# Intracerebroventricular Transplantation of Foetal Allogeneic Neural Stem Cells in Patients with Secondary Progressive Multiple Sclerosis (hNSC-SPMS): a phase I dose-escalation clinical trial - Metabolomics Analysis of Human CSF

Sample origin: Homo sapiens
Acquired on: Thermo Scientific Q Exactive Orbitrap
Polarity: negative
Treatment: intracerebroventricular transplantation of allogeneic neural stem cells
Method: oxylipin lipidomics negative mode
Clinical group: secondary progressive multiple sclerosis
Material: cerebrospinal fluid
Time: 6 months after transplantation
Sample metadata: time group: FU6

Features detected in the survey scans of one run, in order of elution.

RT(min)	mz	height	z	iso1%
1.50	479.971	5.1e4	-	-
1.50	291.885	4.4e4	-	-
1.50	214.025	2.2e4	-	-
1.50	185.042	2.1e4	-	-
1.50	213.025	2.2e5	-	-
1.50	311.943	1.6e5	-	-
1.50	312.951	1.1e5	-	-
1.50	141.066	9.1e4	-	-
1.50	357.949	7.8e4	-	-
1.50	181.098	7.8e4	-	-
1.50	163.087	7.1e4	-	-
1.50	315.949	6.5e4	-	-
1.50	302.996	5.8e4	-	-
1.50	255.953	4.1e4	-	-
1.50	283.948	3.8e4	-	-
1.50	328.995	3.1e4	-	-
1.50	209.079	2.9e4	-	-
1.50	284.956	2.6e4	-	-
1.50	252.136	2.4e4	-	-
1.50	301.959	2.1e4	-	-
1.51	187.097	1.3e5	-	-
1.51	108.044	6.6e4	-	-
1.51	301.000	5.7e4	-	-
1.51	301.914	5.3e4	-	-
1.51	222.125	4.5e4	-	-
1.51	469.942	2.5e4	-	-
1.51	164.071	2.2e4	-	-
1.51	150.988	2.1e4	-	-
1.52	153.102	7.6e4	-	-
1.52	209.093	3.1e4	-	-
1.52	132.066	2.8e4	-	-
1.52	112.998	2.8e4	-	-
1.52	273.136	2.2e4	-	-
1.52	146.081	3.7e4	-	-
1.52	303.911	2.3e4	-	-
1.53	225.124	3.3e4	-	-
1.54	283.083	2.7e4	-	-
1.54	169.098	6.7e4	-	-
1.54	210.125	3.0e4	-	-
1.54	327.974	2.3e4	-	-
1.54	584.139	2.2e4	-	-
1.56	202.108	2.9e4	-	-
1.57	155.892	2.8e4	-	-
1.57	447.064	2.3e4	-	-
1.58	146.922	7.8e4	-	-
1.58	297.901	2.3e4	-	-
1.58	595.122	2.3e4	-	-
1.59	154.050	3.3e4	-	-
1.59	180.114	2.4e4	-	-
1.60	122.071	2.9e4	-	-
1.60	596.011	2.5e4	-	-
1.60	213.124	2.2e4	-	-
1.60	204.993	2.1e4	-	-
1.60	164.895	4.3e4	-	-
1.60	136.893	3.2e4	-	-
1.61	144.958	3.7e4	-	-
1.61	181.061	2.4e4	-	-
1.62	177.066	3.4e4	-	-
1.62	307.856	3.0e4	-	-
1.62	211.109	2.8e4	-	-
1.62	225.897	2.6e4	-	-
1.62	266.151	2.1e4	-	-
1.62	182.093	8.6e4	-	-
1.62	111.055	5.8e4	-	-
1.62	161.071	3.8e4	-	-
1.62	237.099	2.6e4	-	-
1.63	165.066	9.9e4	-	-
1.63	168.077	7.2e4	-	-
1.63	196.109	6.2e4	-	-
1.63	151.087	5.9e4	-	-
1.63	131.060	4.7e4	-	-
1.63	232.109	3.3e4	-	-
1.64	170.093	4.5e4	-	-
1.64	128.071	3.1e4	-	-
1.64	255.135	3.1e4	-	-
1.64	122.060	2.3e4	-	-
1.64	246.125	2.1e4	-	-
1.64	220.109	7.1e4	-	-
1.64	102.948	4.3e4	-	-
1.64	251.115	2.5e4	-	-
1.64	263.152	2.4e4	-	-
1.65	171.077	3.9e4	-	-
1.65	172.097	3.1e4	-	-
1.65	156.077	2.5e4	-	-
1.65	309.857	2.4e4	-	-
1.65	162.838	2.2e4	-	-
1.66	189.002	8.0e4	-	-
1.66	327.975	2.4e4	-	-
1.66	199.108	2.3e4	-	-
1.67	153.066	9.9e4	-	-
1.67	179.082	6.7e4	-	-
1.67	224.104	3.7e4	-	-
1.67	136.893	3.3e4	-	-
1.67	160.841	2.3e4	-	-
1.67	229.069	2.3e4	-	-
1.67	248.115	2.1e4	-	-
1.67	157.061	4.2e4	-	-
1.67	143.082	3.8e4	-	-
1.67	229.874	2.2e4	-	-
1.68	138.055	1.2e5	-	-
1.68	167.082	1.0e5	-	-
1.68	166.098	1.0e5	-	-
1.68	206.093	9.4e4	-	-
1.68	224.032	6.9e4	-	-
1.68	149.035	2.7e4	-	-
1.68	238.120	2.6e4	-	-
1.68	250.120	2.2e4	-	-
1.69	149.071	1.4e5	-	-
1.69	247.120	5.1e4	-	-
1.69	193.098	4.4e4	-	-
1.69	191.082	3.8e4	-	-
1.69	241.892	2.4e4	-	-
1.69	201.088	2.1e4	-	-
1.69	198.088	4.0e4	-	-
1.69	196.894	3.6e4	-	-
1.69	310.855	3.0e4	-	-
1.69	160.087	2.2e4	-	-
1.70	119.034	7.7e4	-	-
1.70	239.903	6.4e4	-	-
1.70	129.066	4.2e4	-	-
1.70	210.088	3.6e4	-	-
1.70	141.030	3.0e4	-	-
1.70	123.945	2.6e4	-	-
1.70	176.998	2.1e4	-	-
1.70	149.054	2.1e4	-	-
1.71	205.073	3.2e4	-	-
1.71	191.057	2.9e4	-	-
1.71	585.982	2.8e4	-	-
1.71	369.961	2.2e4	-	-
1.71	155.902	2.1e4	-	-
1.71	207.931	1.7e5	-	-
1.71	235.926	1.6e5	-	-
1.71	151.039	3.8e4	-	-
1.72	222.088	4.4e4	-	-
1.72	150.030	3.2e4	-	-
1.72	158.035	2.3e4	-	-
1.72	136.016	2.1e4	-	-
1.72	584.139	2.1e4	-	-
1.73	197.902	2.9e4	-	-
1.73	245.983	2.5e4	-	-
1.73	587.979	2.4e4	-	-
1.73	175.087	2.4e4	-	-
1.73	198.936	2.2e4	-	-
1.73	114.074	2.1e4	-	-
1.73	208.109	8.1e4	-	-
1.73	221.104	6.7e4	-	-
1.73	249.136	3.3e4	-	-
1.73	217.073	2.5e4	-	-
1.73	252.136	2.5e4	-	-
1.73	218.947	2.3e4	-	-
1.73	196.072	2.3e4	-	-
1.73	129.029	2.1e4	-	-
1.74	197.093	5.5e4	-	-
1.74	145.930	4.9e4	-	-
1.74	195.077	3.6e4	-	-
1.75	179.936	8.5e4	-	-
1.75	234.125	3.7e4	-	-
1.75	176.046	2.7e4	-	-
1.75	595.122	2.2e4	-	-
1.75	192.077	6.8e4	-	-
1.75	185.093	3.5e4	-	-
1.75	190.062	2.8e4	-	-
1.76	177.078	8.6e4	-	-
1.76	236.104	4.8e4	-	-
1.77	123.055	2.2e5	-	-
1.77	135.055	8.9e4	-	-
1.77	188.082	7.5e4	-	-
1.77	112.050	4.1e4	-	-
1.77	212.104	3.0e4	-	-
1.77	263.115	2.7e4	-	-
1.77	172.051	2.6e4	-	-
1.77	116.034	2.3e4	-	-
1.77	213.088	2.1e4	-	-
1.77	194.093	1.2e5	-	-
1.77	143.045	1.0e5	-	-
1.77	137.046	2.5e4	-	-
1.77	213.124	2.1e4	-	-
1.78	134.071	4.8e4	-	-
1.78	163.051	2.5e4	-	-
1.78	246.125	2.4e4	-	-
1.79	150.066	3.0e5	-	-
1.79	164.930	3.9e4	-	-
1.79	151.062	3.3e4	-	-
1.79	223.120	2.8e4	-	-
1.79	149.054	2.1e4	-	-
1.79	176.082	1.1e5	-	-
1.79	202.098	5.4e4	-	-
1.79	209.104	3.0e4	-	-
1.79	186.067	2.4e4	-	-
1.79	122.024	2.3e4	-	-
1.79	246.100	2.1e4	-	-
1.79	155.951	2.0e4	-	-
1.80	165.077	3.9e4	-	-
1.80	183.912	3.6e4	-	-
1.80	195.088	2.6e4	-	-
1.80	205.098	2.5e4	-	-
1.80	145.076	2.2e4	-	-
1.80	214.098	2.1e4	-	-
1.80	184.062	2.1e4	-	-
1.80	143.035	2.1e4	-	-
1.81	179.101	5.2e4	-	-
1.81	148.918	3.5e4	-	-
1.81	274.132	2.4e4	-	-
1.81	235.944	1.3e5	-	-
1.81	253.955	7.3e4	-	-
1.81	327.974	2.3e4	-	-
1.81	200.082	2.2e4	-	-
1.81	162.078	2.2e4	-	-
1.82	138.066	8.7e4	-	-
1.82	158.072	3.7e4	-	-
1.82	117.045	2.7e4	-	-
1.82	181.061	2.2e4	-	-
1.82	225.897	2.1e4	-	-
1.83	164.082	1.8e5	-	-
1.83	124.051	1.8e5	-	-
1.83	156.056	4.4e4	-	-
1.83	204.089	2.9e4	-	-
1.83	203.093	1.1e5	-	-
1.83	232.120	3.3e4	-	-
1.83	190.949	2.9e4	-	-
1.83	212.094	2.8e4	-	-
1.83	228.089	2.7e4	-	-
1.83	260.116	2.7e4	-	-
1.83	129.045	2.5e4	-	-
1.84	206.082	3.0e4	-	-
1.84	174.077	2.6e4	-	-
1.84	335.961	2.1e4	-	-
1.85	105.045	7.7e4	-	-
1.85	147.920	7.2e4	-	-
1.85	140.058	3.0e4	-	-
1.85	151.070	2.6e4	-	-
1.85	169.050	2.6e4	-	-
1.85	233.104	5.4e4	-	-
1.85	142.040	3.7e4	-	-
1.85	281.950	3.2e4	-	-
1.85	214.073	2.7e4	-	-
1.85	275.152	2.5e4	-	-
1.85	160.087	2.1e4	-	-
1.86	147.067	1.2e5	-	-
1.86	205.109	9.8e4	-	-
1.86	259.120	3.5e4	-	-
1.86	242.105	3.1e4	-	-
1.86	132.056	2.4e5	1	10
1.86	225.007	2.3e5	-	-
1.86	131.035	1.6e5	-	-
1.86	145.051	1.4e5	-	-
1.86	190.098	9.4e4	-	-
1.86	146.071	8.8e4	-	-
1.86	186.078	5.9e4	-	-
1.86	119.060	4.9e4	-	-
1.86	161.083	4.8e4	-	-
1.86	194.973	4.6e4	-	-
1.86	198.078	4.5e4	-	-
1.86	193.109	4.3e4	-	-
1.86	244.120	4.1e4	-	-
1.86	179.093	3.8e4	-	-
1.86	230.105	3.7e4	-	-
1.86	219.125	3.6e4	-	-
1.86	190.073	3.4e4	-	-
1.86	256.121	3.2e4	-	-
1.86	200.094	3.1e4	-	-
1.86	207.125	2.5e4	-	-
1.86	328.904	2.5e4	-	-
1.87	171.067	1.2e5	-	-
1.87	149.936	1.1e5	-	-
1.87	144.056	7.8e4	-	-
1.87	235.120	5.1e4	-	-
1.87	172.062	4.5e4	-	-
1.87	165.055	3.4e4	-	-
1.87	183.066	3.0e4	-	-
1.87	226.007	2.9e4	-	-
1.87	269.151	2.4e4	-	-
1.87	213.025	2.1e4	-	-
1.88	121.051	1.4e5	-	-
1.88	191.093	1.0e5	-	-
1.88	192.114	4.2e4	-	-
1.88	245.104	3.6e4	-	-
1.88	218.104	3.0e4	-	-
1.88	199.062	2.6e4	-	-
1.88	131.043	2.3e4	-	-
1.88	213.089	2.3e4	-	-
1.88	210.078	2.2e4	-	-
1.88	159.067	1.4e5	-	-
1.88	217.109	1.2e5	-	-
1.88	118.926	8.2e4	-	-
1.88	204.114	5.1e4	-	-
1.88	231.125	4.0e4	-	-
1.88	258.136	2.4e4	-	-
1.89	107.035	1.2e5	-	-
1.89	255.088	5.6e4	-	-
1.89	185.082	5.6e4	-	-
1.89	176.092	4.4e4	-	-
1.89	236.093	3.1e4	-	-
1.89	196.971	2.1e4	-	-
1.90	146.960	1.6e5	-	-
1.90	147.957	3.9e4	-	-
1.90	204.066	3.4e4	-	-
1.90	263.152	2.4e4	-	-
1.90	174.863	2.3e4	-	-
1.90	114.933	9.1e4	-	-
1.90	192.928	6.9e4	-	-
1.91	117.927	3.0e5	-	-
1.91	215.093	7.2e4	-	-
1.91	132.922	7.0e4	-	-
1.91	229.109	7.0e4	-	-
1.91	154.098	4.2e4	-	-
1.91	108.055	2.8e4	-	-
1.91	118.965	2.5e4	-	-
1.92	177.103	2.2e4	-	-
1.92	250.156	2.2e4	-	-
1.92	160.087	2.1e4	-	-
1.92	175.861	2.1e4	-	-
1.92	103.014	2.0e4	-	-
1.93	193.926	8.8e4	-	-
1.93	226.018	2.9e4	-	-
1.93	152.967	2.3e4	-	-
1.94	243.018	6.8e4	-	-
1.94	118.932	2.7e4	-	-
1.94	225.074	2.6e4	-	-
1.94	157.086	1.4e5	-	-
1.94	191.947	4.3e4	-	-
1.94	197.082	2.9e4	-	-
1.94	136.931	2.1e4	-	-
1.96	261.135	4.2e4	-	-
1.96	139.087	2.7e4	-	-
1.98	213.077	3.2e4	-	-
1.98	135.029	2.2e4	-	-
2.02	273.098	3.8e4	-	-
2.03	155.107	3.6e4	-	-
2.03	180.899	2.1e4	-	-
2.04	118.926	7.6e4	-	-
2.04	178.993	2.2e4	-	-
2.04	127.075	2.2e4	-	-
2.04	144.922	4.4e4	-	-
2.04	187.941	2.4e4	-	-
2.05	165.019	4.7e4	-	-
2.05	288.090	2.7e4	-	-
2.06	125.060	2.1e4	-	-
2.06	389.092	2.2e4	-	-
2.07	343.140	5.6e4	-	-
2.07	224.093	2.9e4	-	-
2.08	297.135	6.0e4	-	-
2.08	141.055	2.6e4	-	-
2.10	216.854	4.5e4	-	-
2.12	187.097	2.7e5	-	-
2.12	209.079	5.7e4	-	-
2.12	543.282	3.7e4	-	-
2.12	226.997	3.1e4	-	-
2.12	143.034	2.3e4	-	-
2.12	249.978	1.3e5	-	-
2.12	125.096	3.2e4	-	-
2.13	154.995	2.3e4	-	-
2.14	144.045	2.7e4	-	-
2.14	322.000	3.6e4	-	-
2.15	307.984	1.4e5	-	-
2.15	359.946	5.5e4	-	-
2.15	289.906	4.6e4	-	-
2.15	211.097	3.3e4	-	-
2.15	335.889	3.1e4	-	-
2.15	345.156	2.6e4	-	-
2.15	315.929	2.5e4	-	-
2.15	199.022	2.4e4	-	-
2.15	313.130	2.4e4	-	-
2.15	371.171	2.2e4	-	-
2.15	493.070	2.1e4	-	-
2.16	301.932	5.0e4	-	-
2.16	308.931	5.0e4	-	-
2.16	278.994	4.9e4	-	-
2.16	309.932	3.0e4	-	-
2.16	315.920	2.6e4	-	-
2.16	255.011	2.5e5	-	-
2.16	264.966	2.5e5	-	-
2.16	211.046	2.2e5	-	-
2.16	431.962	1.9e5	1	19
2.16	299.935	1.4e5	-	-
2.16	307.948	1.2e5	-	-
2.16	382.006	1.2e5	1	25
2.16	451.988	1.1e5	1	28
2.16	310.931	8.5e4	-	-
2.16	253.015	8.1e4	-	-
2.16	118.926	8.0e4	-	-
2.16	243.124	7.7e4	-	-
2.16	419.978	7.2e4	1	26
2.16	247.963	6.5e4	-	-
2.16	407.984	6.4e4	-	-
2.16	375.054	5.8e4	-	-
2.16	355.047	5.7e4	-	-
2.16	227.016	5.7e4	-	-
2.16	254.937	5.4e4	-	-
2.16	307.932	5.0e4	-	-
2.16	227.092	5.0e4	-	-
2.16	216.124	4.1e4	-	-
2.16	304.933	4.0e4	-	-
2.16	271.119	4.0e4	-	-
2.16	291.903	3.8e4	-	-
2.16	183.102	3.5e4	-	-
2.16	150.012	3.2e4	-	-
2.16	381.027	3.1e4	-	-
2.16	349.917	2.9e4	-	-
2.16	441.959	2.8e4	-	-
